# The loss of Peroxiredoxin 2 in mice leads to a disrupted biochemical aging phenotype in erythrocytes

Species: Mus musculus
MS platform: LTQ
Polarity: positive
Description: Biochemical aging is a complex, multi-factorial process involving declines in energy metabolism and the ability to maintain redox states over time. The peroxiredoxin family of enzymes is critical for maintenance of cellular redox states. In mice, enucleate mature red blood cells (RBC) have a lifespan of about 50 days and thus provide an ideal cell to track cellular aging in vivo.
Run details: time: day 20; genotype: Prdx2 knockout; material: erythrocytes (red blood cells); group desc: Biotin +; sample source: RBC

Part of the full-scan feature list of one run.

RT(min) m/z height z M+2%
4.18 411.7 4.4e4 - -
4.18 317.1 1.2e4 - -
4.18 310.1 9.0e3 - -
4.18 406.3 8.6e3 - -
4.19 253.1 2.5e4 - -
4.19 315.2 2.2e4 - -
4.19 604.4 7.6e3 - -
4.19 440.5 7.2e3 - -
4.19 390.1 3.4e4 - -
4.19 502.0 8.9e3 1 -
4.19 444.8 8.1e3 - -
4.19 617.3 6.7e3 - -
4.19 456.2 6.6e3 - -
4.20 392.1 1.8e4 - -
4.20 393.2 1.3e4 - -
4.20 362.3 7.2e3 - -
4.21 373.0 3.1e4 1 -
4.21 630.9 8.1e3 - -
4.21 668.2 7.6e3 - -
4.21 566.2 6.5e3 - -
4.21 481.3 6.1e3 - -
4.21 541.5 6.0e3 - -
4.21 644.6 5.9e3 - -
4.21 436.1 5.8e3 - -
4.21 593.0 3.7e4 1 -
4.21 670.1 2.1e4 - -
4.21 374.9 1.8e4 1 -
4.21 630.2 1.1e4 - -
4.21 360.8 1.1e4 - -
4.21 447.8 8.9e3 - -
4.21 458.5 6.5e3 - -
4.21 600.8 6.5e3 1 -
4.21 429.3 5.8e3 - -
4.22 671.0 2.9e4 - -
4.22 650.2 2.1e4 - -
4.22 590.5 9.7e3 - -
4.22 353.0 7.2e3 - -
4.22 528.3 6.8e3 - -
4.22 292.4 6.2e3 - -
4.23 410.0 1.9e4 - -
